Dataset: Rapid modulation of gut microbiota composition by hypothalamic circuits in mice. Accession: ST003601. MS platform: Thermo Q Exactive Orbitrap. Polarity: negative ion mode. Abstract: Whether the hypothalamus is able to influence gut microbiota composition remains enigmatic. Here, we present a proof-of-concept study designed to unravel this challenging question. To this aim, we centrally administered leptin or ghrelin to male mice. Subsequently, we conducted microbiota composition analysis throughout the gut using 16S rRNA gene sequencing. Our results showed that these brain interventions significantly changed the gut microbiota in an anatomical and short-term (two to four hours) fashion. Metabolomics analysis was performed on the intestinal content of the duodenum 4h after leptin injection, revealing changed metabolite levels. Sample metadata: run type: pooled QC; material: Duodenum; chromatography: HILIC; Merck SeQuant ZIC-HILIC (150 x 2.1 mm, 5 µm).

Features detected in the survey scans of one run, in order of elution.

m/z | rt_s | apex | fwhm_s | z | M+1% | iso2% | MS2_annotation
129.9770 | 791 | 7.6e5 | 19 | - | - | - |
128.0366 | 794 | 4.9e6 | 48 | - | - | - |
93.0086 | 794 | 2.2e6 | 74 | - | - | - |
91.0044 | 797 | 2.2e8 | 52 | - | - | - |
91.0014 | 803 | 1.7e6 | 61 | - | - | - |
302.1013 | 810 | 2.4e7 | 13 | 1 | 9 | 1 | C9H21NO8P-
242.0803 | 810 | 2.2e6 | 13 | 1 | 7 | - | C7H17NO6P-
559.2046 | 810 | 9.2e5 | 13 | 1 | 22 | - |
273.0201 | 810 | 6.3e5 | 13 | - | - | - |
133.0155 | 813 | 4.7e6 | 26 | 1 | 4 | - |
128.0366 | 823 | 3.1e6 | 19 | - | - | - |
91.0044 | 826 | 2.0e8 | 32 | 1 | 2 | - |
91.0044 | 842 | 2.1e8 | 35 | 1 | 2 | - |
128.0367 | 842 | 5.2e6 | 26 | - | - | - |
146.9672 | 851 | 8.3e6 | 64 | - | - | - |
235.9539 | 851 | 7.7e5 | 58 | - | - | - |
61.9883 | 855 | 6.9e6 | 48 | - | - | - |
129.9770 | 855 | 9.1e5 | 64 | - | - | - |
162.8402 | 858 | 1.0e6 | 51 | - | - | - |
61.9883 | 871 | 6.5e6 | 29 | - | - | - |
92.0077 | 871 | 4.7e6 | 19 | - | - | - |
187.8618 | 871 | 1.6e6 | 58 | 1 | 3 | 70 |
160.8431 | 871 | 1.1e6 | 61 | 1 | 3 | - |
214.8806 | 871 | 6.0e5 | 39 | - | - | - |
91.0044 | 884 | 2.0e8 | 19 | - | - | - |
128.0366 | 884 | 3.7e6 | 39 | - | - | - |
228.0648 | 887 | 6.1e6 | 23 | 1 | 7 | 1 |
133.0155 | 887 | 3.9e6 | 42 | - | - | - |
168.0441 | 887 | 8.5e5 | 23 | - | - | - |
146.9672 | 896 | 2.7e6 | 16 | - | - | - |
61.9883 | 903 | 6.1e6 | 13 | - | - | - |
194.9283 | 906 | 2.5e7 | 13 | - | - | - |
96.9610 | 906 | 1.2e7 | 13 | - | - | - |
216.9099 | 906 | 1.3e6 | 16 | - | - | - |
174.9384 | 906 | 7.9e5 | 10 | - | - | - |
91.0044 | 909 | 2.1e8 | 42 | - | - | - |
231.9320 | 909 | 2.1e6 | 26 | 1 | 5 | 2 |
61.9883 | 919 | 7.2e6 | 45 | - | - | - |
214.8806 | 922 | 1.6e6 | 51 | - | - | - |
187.8618 | 945 | 4.1e6 | 51 | 1 | 3 | 62 |
160.8431 | 945 | 2.6e6 | 35 | - | - | - |
92.0077 | 948 | 5.1e6 | 55 | - | - | - |
162.8402 | 948 | 2.3e6 | 51 | 1 | 3 | 34 |
128.0368 | 948 | 1.8e6 | 13 | - | - | - |
61.9884 | 951 | 6.3e6 | 19 | - | - | - |
158.9796 | 951 | 7.3e5 | 48 | - | - | - |
146.9672 | 954 | 8.6e6 | 100 | - | - | - |
160.8431 | 958 | 2.5e6 | 16 | 1 | 3 | - |
91.0043 | 971 | 2.3e8 | 22 | 1 | 2 | - |
128.0366 | 971 | 5.6e6 | 52 | - | - | - |
154.0634 | 971 | 4.7e6 | 13 | 1 | 6 | 2 |
163.0745 | 971 | 1.2e6 | 16 | - | - | - |
217.0583 | 971 | 7.9e5 | 13 | - | - | - |
91.0017 | 974 | 1.6e6 | 90 | - | - | - |
61.9883 | 977 | 6.6e6 | 42 | - | - | - |
160.8431 | 980 | 1.5e6 | 13 | - | - | - |
187.8618 | 983 | 2.8e6 | 13 | - | - | - |
189.8589 | 983 | 1.7e6 | 13 | - | - | - |
162.8402 | 983 | 1.6e6 | 16 | - | - | - |
214.8806 | 983 | 9.1e5 | 13 | - | - | - |
173.1053 | 990 | 3.0e6 | 16 | 1 | 5 | - |
91.0044 | 993 | 2.1e8 | 19 | - | - | - |
61.9883 | 1003 | 5.9e6 | 16 | - | - | - |
160.8430 | 1003 | 2.6e6 | 13 | - | - | - |
214.8805 | 1003 | 2.0e6 | 16 | - | - | - |
80.9753 | 1003 | 1.3e6 | 277 | - | - | - |
130.0885 | 1003 | 1.0e6 | 13 | - | - | - |
111.0212 | 1003 | 8.2e5 | 13 | - | - | - |
190.9293 | 1003 | 6.6e5 | 566 | - | - | - |
163.0259 | 1003 | 6.1e5 | 13 | - | - | - |
187.8618 | 1006 | 4.8e6 | 20 | - | - | - |
189.8589 | 1006 | 3.1e6 | 20 | - | - | - |
162.8402 | 1006 | 2.4e6 | 20 | - | - | - |
164.8371 | 1006 | 7.3e5 | 20 | - | - | - |
91.0044 | 1009 | 2.1e8 | 10 | - | - | - |
91.0045 | 1025 | 2.0e8 | 16 | - | - | - |
61.9883 | 1025 | 6.1e6 | 65 | - | - | - |
146.9672 | 1038 | 9.1e6 | 32 | - | - | - |
91.0044 | 1048 | 2.2e8 | 13 | - | - | - |
93.0088 | 1058 | 2.2e6 | 35 | 1 | 3 | - |
91.0044 | 1074 | 2.3e8 | 38 | - | - | - |
91.0017 | 1080 | 1.8e6 | 81 | - | - | - |
146.9672 | 1087 | 9.3e6 | 103 | - | - | - |
61.9883 | 1087 | 6.0e6 | 26 | - | - | - |
89.0251 | 1087 | 4.6e6 | 431 | - | - | - |
91.0018 | 1090 | 1.8e6 | 42 | - | - | - |
91.0044 | 1096 | 2.4e8 | 32 | 1 | 0 | - |
92.0077 | 1096 | 5.6e6 | 96 | - | - | - |
128.0366 | 1096 | 4.4e6 | 16 | - | - | - |
164.8371 | 1099 | 8.7e5 | 90 | - | - | - |
93.0086 | 1109 | 2.4e6 | 119 | - | - | - |
91.0044 | 1119 | 2.4e8 | 16 | - | - | - |
128.0366 | 1119 | 4.3e6 | 109 | - | - | - |
91.0044 | 1128 | 2.3e8 | 45 | - | - | - |
160.8431 | 1128 | 3.1e6 | 154 | - | - | - |
91.0043 | 1135 | 2.2e8 | 10 | 1 | 2 | - |
162.8402 | 1148 | 3.1e6 | 135 | - | - | - |
164.8371 | 1148 | 9.3e5 | 64 | - | - | - |
91.0016 | 1161 | 1.8e6 | 87 | - | - | - |
61.9883 | 1167 | 5.3e6 | 45 | - | - | - |
92.0077 | 1177 | 5.5e6 | 42 | - | - | - |
159.8797 | 1177 | 7.1e5 | 186 | - | - | - |
241.8992 | 1180 | 6.5e5 | 170 | - | - | - |
187.8619 | 1186 | 8.9e6 | 186 | 1 | 2 | 64 |
160.8431 | 1186 | 4.3e6 | 19 | - | - | - |
162.8402 | 1186 | 4.3e6 | 67 | - | - | - |
214.8806 | 1186 | 3.9e6 | 177 | - | - | - |
216.8774 | 1186 | 1.1e6 | 177 | - | - | - |
191.8560 | 1186 | 8.2e5 | 183 | - | - | - |
92.0077 | 1205 | 5.6e6 | 26 | - | - | - |
91.0044 | 1218 | 2.4e8 | 54 | - | - | - |
61.9883 | 1221 | 5.2e6 | 54 | - | - | - |
61.9883 | 1228 | 4.9e6 | 13 | - | - | - |
174.9570 | 1228 | 3.2e6 | 45 | 1 | 3 | 1 |
61.9883 | 1237 | 5.4e6 | 32 | - | - | - |
128.0366 | 1241 | 4.3e6 | 32 | - | - | - |
91.0017 | 1241 | 1.5e6 | 32 | - | - | - |
91.0044 | 1247 | 2.3e8 | 22 | - | - | - |
89.0251 | 1247 | 4.3e6 | 116 | - | - | - |
91.0044 | 1257 | 2.3e8 | 20 | - | - | - |
160.8432 | 1266 | 4.5e6 | 109 | - | - | - |
164.8371 | 1266 | 1.3e6 | 77 | 1 | 4 | - |
91.0044 | 1273 | 2.4e8 | 19 | - | - | - |
128.0367 | 1289 | 3.8e6 | 29 | - | - | - |
91.0043 | 1292 | 2.3e8 | 10 | - | - | - |
92.0077 | 1302 | 5.6e6 | 77 | - | - | - |
128.0366 | 1302 | 2.7e6 | 16 | - | - | - |
91.0015 | 1305 | 1.7e6 | 64 | - | - | - |
164.8371 | 1321 | 1.3e6 | 32 | 1 | 3 | - |
128.0366 | 1334 | 4.8e6 | 26 | - | - | - |
160.8431 | 1356 | 3.8e6 | 19 | - | - | - |
91.0044 | 1363 | 2.2e8 | 16 | - | - | - |
146.9672 | 1366 | 9.5e6 | 45 | - | - | - |
89.0251 | 1366 | 4.5e6 | 167 | - | - | - |
61.9883 | 1376 | 5.4e6 | 112 | - | - | - |
91.0044 | 1382 | 2.4e8 | 32 | 1 | 2 | 1 |
128.0366 | 1395 | 5.1e6 | 26 | - | - | - |
61.9883 | 1398 | 5.4e6 | 42 | - | - | - |
91.0043 | 1411 | 2.3e8 | 13 | - | - | - |
128.0366 | 1417 | 3.9e6 | 94 | - | - | - |
91.0043 | 1427 | 2.3e8 | 10 | - | - | - |
61.9883 | 1437 | 5.7e6 | 13 | - | - | - |
243.8993 | 1437 | 2.5e6 | 97 | - | - | - |
245.8948 | 1440 | 9.0e5 | 94 | - | - | - |
91.0043 | 1443 | 2.4e8 | 39 | - | - | - |
61.9883 | 1443 | 5.1e6 | 13 | - | - | - |
91.0044 | 1466 | 2.3e8 | 26 | 1 | 0 | 1 |
160.8431 | 1475 | 4.1e6 | 110 | - | - | - |
91.0015 | 1498 | 1.7e6 | 58 | - | - | - |
128.0366 | 1505 | 2.4e6 | 29 | - | - | - |
91.0016 | 1511 | 1.5e6 | 68 | - | - | - |
61.9883 | 1514 | 5.9e6 | 65 | - | - | - |
118.0523 | 1514 | 6.7e5 | 26 | - | - | - |
111.0213 | 1514 | 5.8e5 | 36 | - | - | - |
91.0044 | 1517 | 2.1e8 | 13 | - | - | - |
91.0044 | 1527 | 2.1e8 | 32 | 1 | 0 | 1 |
92.0077 | 1527 | 4.9e6 | 116 | - | - | - |
187.8619 | 1547 | 1.4e7 | 290 | 1 | 3 | 64 |
191.8559 | 1547 | 1.4e6 | 264 | - | - | - |
214.8807 | 1550 | 7.7e6 | 200 | - | - | - |
216.8772 | 1550 | 2.2e6 | 197 | - | - | - |
241.8992 | 1550 | 1.6e6 | 187 | - | - | - |
159.8797 | 1550 | 1.2e6 | 222 | - | - | - |
161.8768 | 1550 | 7.3e5 | 235 | 1 | 4 | - |
91.0044 | 1553 | 2.2e8 | 26 | 1 | 0 | 1 |
128.0366 | 1563 | 4.5e6 | 39 | - | - | - |
80.9753 | 1563 | 1.6e6 | 296 | - | - | - |
61.9883 | 1566 | 6.9e6 | 71 | - | - | - |
146.9672 | 1575 | 1.3e7 | 187 | - | - | - |
160.8432 | 1575 | 6.0e6 | 248 | 1 | 3 | 94 |
128.0366 | 1575 | 4.9e6 | 22 | - | - | - |
164.8371 | 1575 | 1.7e6 | 290 | - | - | - |
119.9483 | 1575 | 1.6e6 | 106 | - | - | - |
185.8665 | 1575 | 8.2e5 | 271 | - | - | - |
132.8691 | 1575 | 6.0e5 | 753 | - | - | - |
129.9770 | 1579 | 1.0e6 | 480 | - | - | - |
91.0044 | 1582 | 1.9e8 | 32 | - | - | - |
93.0086 | 1598 | 1.8e6 | 100 | - | - | - |
128.0366 | 1604 | 2.2e6 | 39 | - | - | - |
91.0044 | 1614 | 1.9e8 | 61 | 1 | 2 | - |
68.9958 | 1614 | 5.9e5 | 29 | - | - | - |
128.0366 | 1620 | 3.1e6 | 16 | - | - | - |
146.9672 | 1636 | 1.4e7 | 148 | - | - | - |
128.0366 | 1653 | 2.2e6 | 42 | - | - | - |
255.8221 | 1656 | 1.2e6 | 186 | - | - | - |
257.8192 | 1656 | 1.0e6 | 193 | - | - | - |
126.9372 | 1656 | 7.8e5 | 968 | - | - | - |
91.0044 | 1662 | 1.6e8 | 29 | 1 | 0 | - |
248.9219 | 1688 | 7.7e5 | 186 | - | - | - |
91.0044 | 1691 | 1.5e8 | 58 | 1 | 2 | - |
128.0366 | 1691 | 2.8e6 | 35 | - | - | - |
80.9753 | 1691 | 8.9e5 | 16 | - | - | - |
132.9931 | 1691 | 6.6e5 | 154 | - | - | - |
68.9958 | 1694 | 7.4e5 | 29 | - | - | - |
61.9883 | 1698 | 1.0e7 | 87 | 1 | 0 | 1 |
91.0014 | 1701 | 1.1e6 | 45 | - | - | - |
68.9958 | 1707 | 8.3e5 | 13 | - | - | - |
93.0086 | 1710 | 1.3e6 | 86 | - | - | - |
86.0001 | 1710 | 9.6e5 | 19 | - | - | - |
133.0155 | 1710 | 8.3e5 | 87 | - | - | - |
